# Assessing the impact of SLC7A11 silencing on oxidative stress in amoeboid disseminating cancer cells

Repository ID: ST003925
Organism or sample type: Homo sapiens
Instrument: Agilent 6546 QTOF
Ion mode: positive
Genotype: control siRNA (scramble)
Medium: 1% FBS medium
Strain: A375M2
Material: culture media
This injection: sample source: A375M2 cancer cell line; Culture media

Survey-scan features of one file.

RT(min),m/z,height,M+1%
14.14,709.185,1.7e4,47
14.14,353.111,8.6e3,-
14.14,335.100,6.9e3,-
14.18,309.122,6.3e3,-
14.19,447.285,1.1e4,-
14.29,424.105,3.8e4,20
14.29,536.275,1.7e4,-
14.29,514.293,1.1e4,-
14.33,102.924,7.4e3,-
14.34,589.444,1.4e4,32
14.36,242.280,2.6e4,-
14.38,611.426,1.6e4,40
14.41,627.644,9.3e3,59
14.43,627.642,9.5e3,57
14.46,332.595,2.5e4,43
14.46,1273.447,2.0e4,85
14.46,840.145,9.0e3,-
14.46,315.601,6.8e3,-
14.48,248.139,3.3e4,12
14.48,946.371,3.2e4,44
14.48,183.115,3.0e4,-
14.48,619.295,3.0e4,29
14.48,257.151,2.6e4,-
14.48,710.187,1.9e4,43
14.48,132.093,1.7e4,-
14.48,323.590,1.6e4,41
14.48,337.116,1.2e4,-
14.48,481.164,1.1e4,-
14.48,643.262,7.4e3,-
14.49,320.136,1.1e4,-
14.49,345.082,1.0e4,-
14.53,316.110,1.0e4,-
14.53,337.193,6.5e3,-
14.56,689.205,6.1e3,-
14.58,539.146,1.6e4,33
14.58,158.958,9.5e3,-
14.58,501.191,7.2e3,-
14.63,116.939,6.6e3,-
14.68,212.115,8.7e3,-
14.71,320.254,3.3e4,24
14.71,147.078,1.4e4,-
14.73,336.248,1.6e4,-
14.73,119.084,6.4e3,-
14.73,191.104,6.2e3,-
14.74,118.919,1.5e4,-
14.74,477.157,6.3e3,-
14.76,539.389,6.3e3,-
14.81,196.905,1.9e4,-
14.81,557.212,9.7e3,-
14.86,274.270,2.9e4,16
14.86,453.204,1.3e4,-
14.86,313.353,1.3e4,-
14.88,338.337,3.4e4,31
14.88,213.143,2.2e4,-
14.88,555.198,2.1e4,33
14.88,377.345,1.6e4,-
14.89,320.326,6.2e3,-
14.91,353.224,6.1e3,-
14.93,318.296,1.7e4,-
14.93,340.278,1.1e4,-
14.94,270.072,6.6e3,-
14.96,1023.357,2.7e4,62
14.96,501.191,1.3e4,-
14.96,1037.569,7.4e3,75
14.98,453.181,6.0e3,-
14.99,399.193,1.7e4,24
15.01,362.321,6.1e3,-
15.06,773.259,6.1e3,-
15.08,249.218,2.3e4,25
15.08,505.328,2.2e4,32
15.11,365.272,2.3e4,24
15.11,501.191,1.3e4,39
15.11,343.291,1.0e4,-
15.11,240.229,9.5e3,-
15.11,270.072,6.4e3,-
15.13,1024.355,7.7e3,-
15.13,293.168,6.1e3,-
15.16,353.225,1.3e4,-
15.18,214.915,3.0e4,-
15.18,1023.356,2.6e4,54
15.18,1037.573,8.9e3,39
15.19,539.146,1.3e4,-
15.19,583.245,6.3e3,-
15.24,451.224,7.6e3,-
15.26,353.384,7.0e3,-
15.26,298.866,6.1e3,-
15.31,250.174,1.3e4,-
15.33,397.178,1.4e4,-
15.34,733.273,1.3e4,47
15.34,466.236,1.3e4,26
15.34,789.240,6.1e3,57
15.36,471.214,6.9e3,-
15.36,365.188,6.5e3,-
15.38,441.204,1.1e4,-
15.41,261.221,2.0e4,-
15.44,458.342,6.9e3,-
15.46,301.072,1.9e4,-
15.46,263.233,6.7e3,-
15.49,638.150,1.0e4,44
15.49,320.200,9.2e3,-
